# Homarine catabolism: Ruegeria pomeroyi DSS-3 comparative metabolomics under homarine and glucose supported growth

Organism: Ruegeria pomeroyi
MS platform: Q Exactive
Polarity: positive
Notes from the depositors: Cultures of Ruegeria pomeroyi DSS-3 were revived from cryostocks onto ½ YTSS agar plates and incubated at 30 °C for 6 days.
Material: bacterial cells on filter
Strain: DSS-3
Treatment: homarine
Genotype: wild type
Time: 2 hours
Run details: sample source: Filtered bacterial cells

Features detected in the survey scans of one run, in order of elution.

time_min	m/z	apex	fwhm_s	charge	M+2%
12.68	117.1138	5.5e4	4	-	-
12.68	272.1427	5.1e4	4	-	-
12.68	122.0716	4.9e4	5	-	-
12.68	118.1229	4.5e4	379	-	-
12.68	156.0769	3.7e4	4	-	-
12.68	132.0770	3.4e4	5	-	-
12.68	130.0614	3.3e4	5	-	-
12.68	136.0871	3.0e4	6	-	-
12.68	60.0674	3.0e4	33	-	-
12.68	105.0677	2.7e4	6	-	-
12.68	152.0820	2.6e4	7	-	-
12.68	143.0816	2.6e4	6	-	-
12.68	726.3475	2.5e4	10	-	-
12.68	150.1026	2.1e4	24	-	-
12.68	127.0504	2.0e4	51	-	-
12.68	108.0571	2.0e4	6	-	-
12.68	131.1181	1.7e4	22	-	-
12.68	181.0115	1.6e4	81	-	-
12.70	731.3029	9.9e4	10	-	-
12.70	434.1374	3.6e4	15	-	-
12.70	375.1392	2.5e4	12	-	-
12.70	545.1104	1.9e4	14	-	-
12.70	455.1232	1.8e4	12	-	-
12.71	393.1198	1.6e5	14	-	-
12.71	400.1484	6.0e4	20	-	-
12.71	108.0812	4.3e4	310	-	-
12.71	588.2341	3.5e4	14	-	-
12.71	392.1162	2.8e4	13	-	-
12.71	730.2987	2.5e4	10	-	-
12.71	398.1243	1.6e4	12	-	-
12.73	60.0582	1.6e5	19	-	-
12.73	399.1279	1.1e5	15	-	-
12.76	461.1285	7.8e4	16	-	-
12.76	324.0592	2.1e4	15	-	-
12.78	291.1187	1.9e5	11	1	-
12.81	95.0245	9.6e4	133	-	-
12.83	84.9119	2.3e4	125	-	-
12.84	428.0367	2.3e4	23	-	-
12.86	200.9748	2.5e4	10	-	-
12.90	178.9927	7.9e4	12	-	-
12.90	184.0276	1.7e4	9	-	-
12.93	305.0011	1.8e4	15	-	-
12.95	401.8873	1.8e4	15	-	-
12.96	60.0582	2.2e5	9	-	-
12.96	506.0993	2.0e5	13	1	8
12.96	156.9908	1.6e5	7	-	-
12.96	89.0715	1.2e5	4	-	-
12.96	97.0766	1.1e5	4	-	-
12.96	69.0455	1.0e5	4	-	-
12.96	103.0871	1.0e5	4	-	-
12.96	85.0767	9.5e4	4	-	-
12.96	102.0667	8.8e4	4	-	-
12.96	117.0662	8.3e4	4	-	-
12.96	126.1029	8.0e4	5	-	-
12.96	76.0764	7.4e4	4	-	-
12.96	117.1026	7.1e4	4	-	-
12.96	115.0870	7.0e4	5	-	-
12.96	111.0921	6.3e4	4	-	-
12.96	100.0874	4.5e4	4	-	-
12.96	131.0817	4.3e4	7	-	-
12.96	89.0352	4.3e4	4	-	-
12.96	128.0820	3.9e4	5	-	-
12.96	283.0190	3.7e4	18	-	-
12.96	550.0637	3.7e4	17	1	-
12.96	60.0674	3.3e4	26	-	-
12.96	146.0925	3.1e4	5	-	-
12.96	130.0613	3.0e4	10	-	-
12.96	145.0973	2.8e4	6	-	-
12.96	154.0976	2.5e4	5	-	-
12.96	243.2069	2.1e4	12	-	-
12.96	143.0816	2.0e4	13	-	-
12.96	280.8999	1.8e4	12	-	-
12.96	198.9650	1.8e4	10	-	-
12.96	479.8641	1.6e4	13	-	-
12.98	528.0819	6.2e4	14	1	-
13.00	109.0288	2.1e4	14	-	-
13.01	138.0914	5.9e4	21	-	-
13.03	106.0529	1.9e4	69	-	-
13.05	242.2228	1.9e4	79	-	-
13.06	449.0776	2.9e4	22	-	-
13.06	140.0374	2.0e4	38	-	-
13.11	427.0955	8.8e4	19	-	-
13.11	322.9102	2.0e4	59	-	-
13.15	278.9032	1.2e5	61	-	-
13.15	218.9365	7.3e4	64	-	-
13.15	219.0054	2.5e4	14	-	-
13.15	478.8654	2.2e4	47	-	-
13.15	275.9280	1.9e4	61	-	-
13.15	279.9027	1.9e4	46	-	-
13.15	338.8701	1.6e4	24	-	-
13.15	357.8801	1.6e4	30	-	-
13.16	105.0428	1.1e5	41	-	-
13.16	313.0295	2.9e4	13	-	-
13.16	140.0213	2.8e4	89	-	-
13.16	93.0453	2.0e4	160	-	-
13.16	106.0529	1.9e4	9	-	-
13.18	184.9201	1.9e4	21	-	-
13.18	237.0160	1.6e4	16	-	-
13.20	62.9825	1.5e5	39	-	-
13.20	107.9672	2.3e4	55	-	-
13.20	232.1405	1.9e4	18	-	-
13.20	300.9769	1.9e4	51	-	-
13.20	273.0371	1.9e4	12	-	-
13.21	84.0644	1.3e5	86	-	-
13.21	106.9720	1.7e4	42	-	-
13.23	168.9461	5.1e4	54	-	-
13.23	80.9485	2.5e4	46	-	-
13.26	300.8850	4.3e4	57	-	-
13.26	197.1224	4.1e4	50	-	-
13.26	234.9105	1.6e4	60	-	-
13.28	234.9179	3.9e4	50	-	-
13.28	240.9184	3.7e4	58	-	-
13.28	165.0676	2.1e4	42	-	-
13.28	181.0479	1.8e4	45	-	-
13.28	438.8293	1.7e4	43	-	-
13.30	140.9591	5.8e4	62	-	-
13.32	60.0674	2.5e4	26	-	-
13.32	106.0527	1.8e4	5	-	-
13.33	400.8876	6.0e4	60	-	-
13.33	291.1299	1.8e4	14	-	-
13.35	62.9825	1.5e5	29	-	-
13.35	138.0914	5.6e4	10	-	-
13.35	203.9557	4.2e4	55	-	-
13.35	378.8624	2.5e4	44	-	-
13.35	122.0066	2.3e4	59	-	-
13.38	202.9218	4.1e4	53	-	-
13.38	399.8910	2.0e4	57	-	-
13.40	78.9564	5.6e4	68	-	-
13.40	294.8771	2.8e4	60	-	-
13.40	315.9206	2.7e4	39	-	-
13.40	316.9545	1.8e4	46	-	-
13.41	160.9015	2.0e4	47	-	-
13.43	95.0609	7.5e4	110	-	-
13.43	452.8809	1.6e4	47	-	-
13.45	144.9275	1.6e5	60	-	-
13.45	162.9291	3.7e4	54	-	-
13.47	138.0914	6.0e4	14	-	-
13.47	353.9054	1.6e4	63	-	-
13.50	179.0353	1.8e4	29	-	-
13.52	469.0101	4.6e4	16	-	-
13.52	413.0144	4.4e4	16	-	-
13.52	447.0278	3.6e4	14	-	-
13.52	490.9918	1.9e4	14	-	-
13.52	211.1694	1.8e4	138	-	-
13.54	391.0323	1.2e5	16	1	-
13.54	157.0419	3.4e4	16	-	-
13.54	96.9578	2.5e4	47	-	-
13.57	368.0536	2.5e4	13	-	-
13.57	239.9518	2.0e4	10	-	-
13.57	233.9438	1.7e4	11	-	-
13.58	217.9698	7.6e4	10	-	-
13.60	243.0266	3.4e4	15	-	-
13.60	382.9782	2.7e4	15	-	-
13.60	138.9689	1.8e4	45	-	-
13.62	277.1033	2.1e5	11	1	-
13.62	283.0190	1.5e5	14	1	-
13.62	360.9962	5.8e4	15	-	-
13.62	299.0850	5.4e4	10	-	-
13.62	98.9846	4.9e4	15	-	-
13.62	207.0054	2.2e4	14	-	-
13.62	140.0108	2.1e4	17	-	-
13.62	321.0670	1.8e4	12	-	-
13.64	80.0501	8.5e4	33	-	-
13.64	305.0009	6.7e4	12	-	-
13.64	225.0159	5.8e4	14	-	-
13.64	261.0371	4.9e4	14	-	-
13.64	140.0370	1.6e4	8	-	-
13.65	278.0636	7.1e4	13	-	-
13.65	127.0392	5.4e4	14	-	-
13.65	339.0143	1.7e4	15	-	-
13.67	124.0413	1.7e4	57	-	-
13.70	294.2064	2.7e4	60	-	-
13.70	252.0456	2.7e4	100	-	-
13.70	60.0673	2.5e4	10	-	-
13.75	141.0509	2.8e4	109	-	-
13.75	220.9254	1.9e4	13	-	-
13.77	106.0530	1.9e4	6	-	-
13.77	157.0739	1.8e4	29	-	-
13.77	140.0374	1.8e4	8	-	-
13.79	338.8856	2.8e4	12	-	-
13.80	204.9130	2.7e4	12	-	-
13.82	180.8944	8.2e4	11	-	-
13.82	284.8698	4.4e4	8	-	-
13.82	240.9567	4.0e4	12	-	-
13.82	239.9228	2.8e4	9	-	-
13.82	300.8436	2.4e4	8	-	-
13.82	224.9792	2.0e4	13	-	-
13.82	205.9471	1.9e4	10	-	-
13.82	306.8518	1.8e4	7	-	-
13.82	136.9710	1.8e4	44	-	-
13.83	183.9652	1.2e5	17	-	-
13.83	340.8652	3.4e4	15	-	-
13.83	149.0639	1.9e4	9	-	-
13.83	144.9344	1.8e4	16	-	-
13.83	290.0982	1.6e4	6	-	-
13.85	220.9159	8.4e4	17	-	-
13.85	158.9125	6.1e4	17	-	-
13.85	340.0809	3.2e4	13	-	-
13.85	338.9241	3.1e4	9	-	-
13.85	270.1481	2.2e4	7	-	-
13.85	404.8189	1.9e4	6	-	-
13.85	502.7864	1.8e4	6	-	-
13.85	336.3261	1.8e4	158	-	-
13.85	460.8147	1.7e4	12	-	-
13.87	278.8618	8.2e4	13	-	-
13.87	382.8371	7.1e4	8	-	-
13.87	240.9059	2.8e4	15	-	-
13.87	377.8818	2.8e4	12	-	-
13.87	398.8114	2.5e4	12	-	-
13.87	236.8898	2.2e4	17	-	-
13.87	261.9424	2.1e4	12	-	-
13.87	297.8975	2.0e4	12	-	-
13.87	264.8838	2.0e4	13	-	-
13.87	166.0499	1.6e4	42	-	-
13.88	257.9325	1.1e5	13	-	-
13.88	273.9063	2.0e4	12	-	-
13.88	492.8757	1.9e4	12	-	-
13.88	417.8466	1.7e4	10	-	-
13.90	240.1424	2.8e4	36	-	-
13.90	492.3238	2.1e4	81	1	-
13.90	412.8911	2.0e4	12	-	-
13.92	445.9481	2.0e4	13	-	-
13.93	372.9265	4.0e4	14	-	-
13.93	487.9205	3.0e4	13	-	-
13.93	717.9081	1.8e4	16	-	-
13.95	607.8693	1.6e4	12	-	-
13.95	234.1853	1.6e4	97	-	-
13.97	60.0582	1.5e5	56	-	-
13.97	602.9145	3.0e4	11	-	-
13.97	486.8588	1.9e4	12	-	-
13.98	215.0809	1.2e5	16	-	-
13.98	250.9879	4.4e4	62	-	-
13.98	176.9615	1.6e4	17	-	-
14.00	128.0708	1.9e4	33	-	-
14.02	277.1030	1.5e5	10	1	-
14.02	191.1027	6.8e4	13	-	-
14.02	711.1268	4.6e4	19	1	-
14.02	186.9560	3.1e4	7	-	-
14.02	299.0851	1.7e4	8	-	-
14.03	613.1593	2.0e5	13	1	-
14.03	669.0793	5.2e4	12	1	49
14.03	259.0919	2.9e4	9	-	-
14.05	674.0731	2.8e4	17	1	69
14.05	307.0831	2.2e4	18	-	-
14.07	712.9526	4.1e4	26	-	-
14.08	615.1575	2.1e4	12	-	-
14.08	160.0186	1.7e4	6	-	-
14.10	177.0451	2.0e4	10	-	-
14.12	106.0527	1.7e4	35	-	-
14.13	138.0914	6.2e4	56	-	-
14.13	218.2116	1.6e4	163	-	-
14.15	827.9463	2.5e4	21	-	-
14.16	252.9771	1.6e5	32	-	-
14.16	482.9652	6.0e4	29	-	-
14.16	134.0273	4.5e4	8	-	-
14.16	765.4948	4.0e4	13	1	-
14.16	650.5007	3.1e4	12	-	-
14.16	153.9571	3.0e4	14	-	-
14.16	407.9359	2.3e4	11	-	-
14.16	596.8972	1.9e4	25	-	-
14.16	577.9733	1.8e4	8	-	-
14.16	211.0051	1.7e4	23	-	-
14.16	391.9584	1.7e4	16	-	-
14.18	60.0582	1.7e5	15	-	-
14.18	822.9913	1.4e5	10	1	34
14.18	260.0012	1.4e5	19	1	10
14.18	365.0108	1.0e5	8	-	-
14.18	575.9771	8.1e4	7	-	-
14.18	367.9710	7.4e4	19	-	-
14.18	232.9909	6.9e4	8	-	-
14.18	179.0097	6.7e4	11	-	-
14.18	218.9747	6.0e4	17	-	-
14.18	460.9824	5.3e4	8	-	-
14.18	249.0202	5.1e4	8	-	-
14.18	135.0320	4.9e4	10	-	-
14.18	880.4882	4.4e4	12	1	-
14.18	250.0259	4.4e4	8	-	-
14.18	134.0248	3.8e4	10	-	-
14.18	115.1233	3.8e4	112	-	-
14.18	364.0137	3.2e4	8	-	-
14.18	345.9892	2.9e4	7	-	-
14.18	202.9972	2.6e4	12	-	-
14.18	254.9729	1.7e4	21	-	-
14.20	292.9419	5.5e4	12	-	-
14.20	333.9685	5.5e4	11	-	-
14.20	147.0918	4.5e4	292	-	-
14.20	116.0015	4.4e4	8	-	-
14.20	235.9506	3.8e4	25	-	-
14.20	366.9096	3.6e4	13	-	-
14.20	256.2635	2.9e4	59	-	-
14.20	105.0451	2.8e4	134	-	-
14.20	825.4683	1.7e4	15	-	-
14.20	690.9713	1.6e4	8	-	-
14.21	244.0237	5.1e4	17	-	-
14.21	481.9036	2.7e4	25	-	-
14.21	278.0118	1.9e4	12	-	-
14.23	60.0674	3.6e4	27	-	-
14.23	535.5069	1.8e4	10	1	-
14.23	767.9703	1.7e4	16	1	-
14.24	228.2323	1.8e4	64	-	-
14.26	236.9853	1.8e4	17	-	-
14.29	141.1134	7.8e4	19	-	-
14.29	248.0765	5.4e4	9	-	-
14.31	80.0501	1.0e5	133	-	-
14.33	597.9590	5.2e4	27	-	-
14.36	602.9145	3.3e4	6	-	-
14.36	487.9207	2.9e4	9	-	-
14.36	717.9086	2.4e4	6	-	-
14.36	486.8586	1.9e4	8	-	-
14.38	215.0810	1.0e5	11	-	-
14.38	372.9265	3.7e4	10	-	-
14.38	412.8914	2.0e4	12	-	-
14.38	492.8759	2.0e4	8	-	-
14.38	273.9065	1.7e4	12	-	-
14.39	60.0673	2.2e4	12	-	-
14.41	60.0582	1.6e5	44	-	-
14.41	257.9325	1.0e5	14	-	-
14.41	377.8818	3.1e4	10	-	-
14.41	240.9060	2.9e4	15	-	-
14.41	417.8464	2.3e4	13	-	-
14.43	278.8619	8.9e4	24	-	-
14.43	382.8370	6.5e4	17	-	-
14.43	161.0922	3.7e4	64	-	-
14.43	338.9241	3.6e4	17	-	-
14.43	297.8975	1.9e4	14	-	-
14.44	183.9652	1.4e5	31	-	-
14.44	158.9126	7.0e4	37	-	-
14.44	398.8115	2.8e4	16	-	-
14.44	270.1482	2.5e4	16	-	-
14.44	236.8898	2.0e4	20	-	-
14.44	261.9425	1.6e4	31	-	-
14.44	460.8142	1.6e4	16	-	-
14.46	220.9159	6.3e4	29	-	-
14.46	340.8652	3.9e4	19	-	-
14.46	176.9616	3.0e4	28	-	-
14.48	88.0763	9.8e4	44	-	-
14.48	360.9058	1.7e4	24	-	-
14.48	404.8191	1.7e4	17	-	-
14.49	148.0605	1.8e5	28	1	-
14.49	264.8838	2.4e4	19	-	-
14.49	300.8438	2.3e4	25	-	-
14.51	147.0765	5.4e4	25	-	-
14.51	356.0760	2.1e4	10	-	-
14.53	60.0673	2.3e4	7	-	-
14.53	144.9344	1.9e4	33	-	-
14.53	354.0264	1.7e4	27	-	-
14.55	284.8699	4.4e4	26	-	-
14.55	224.9791	2.5e4	55	-	-
14.56	190.1075	1.1e5	153	-	-
14.56	198.9436	2.4e4	34	-	-
14.63	240.9567	5.2e4	105	-	-
14.63	205.9471	2.0e4	34	-	-
14.65	84.0644	1.2e5	91	-	-
14.65	180.8944	8.1e4	124	-	-
14.66	97.0845	1.6e4	85	-	-
14.68	318.8928	2.7e4	54	-	-
14.68	306.8519	1.7e4	24	-	-
14.68	281.9832	1.7e4	39	-	-
14.68	154.0863	1.6e4	177	-	-
14.72	360.8675	1.7e4	42	-	-
14.73	105.0744	4.4e4	91	-	-
14.73	239.9228	4.1e4	171	-	-
14.73	338.8855	2.3e4	96	-	-
14.79	140.0373	1.9e4	14	-	-
14.80	74.0608	6.9e4	42	-	-
14.80	250.0510	2.6e4	155	-	-
14.82	92.0712	1.7e4	93	-	-
14.83	138.0914	6.2e4	80	-	-
14.83	270.8848	1.7e4	47	-	-
14.89	261.1210	3.4e4	82	-	-
14.89	106.0528	1.8e4	8	-	-
14.94	123.0406	1.5e5	56	-	-
15.07	276.9207	2.0e4	84	-	-
15.11	298.9024	2.4e4	113	-	-
15.11	340.8750	1.8e4	65	-	-
15.21	64.0165	2.1e5	208	-	-
15.21	60.0582	1.6e5	7	-	-
15.21	75.0560	1.2e5	106	-	-
15.21	105.0428	6.8e4	50	-	-
15.23	216.0955	1.7e4	19	-	-
15.26	262.8973	1.9e4	86	-	-
15.32	141.0005	8.1e4	132	-	-
15.34	124.0432	1.6e4	20	-	-
15.39	204.9131	3.8e4	120	-	-
15.40	234.0771	8.0e4	207	-	-
15.42	123.0406	1.6e5	16	-	-
15.42	356.8804	2.2e4	132	-	-
15.42	250.1779	2.0e4	143	-	-
15.48	367.0940	2.7e4	150	-	-
15.53	124.0413	2.2e4	42	-	-
15.55	86.0607	8.4e4	154	-	-
15.60	278.9032	5.3e4	193	-	-
15.60	294.8770	1.6e4	165	-	-
15.68	294.9725	2.1e4	157	-	-
15.69	220.9254	6.3e4	127	-	-
15.69	316.1884	3.5e4	179	-	-
15.69	238.8886	1.7e4	58	-	-
15.71	95.0497	3.7e4	115	-	-
15.73	274.2741	2.3e4	339	-	-
15.76	256.2272	1.8e4	317	-	-
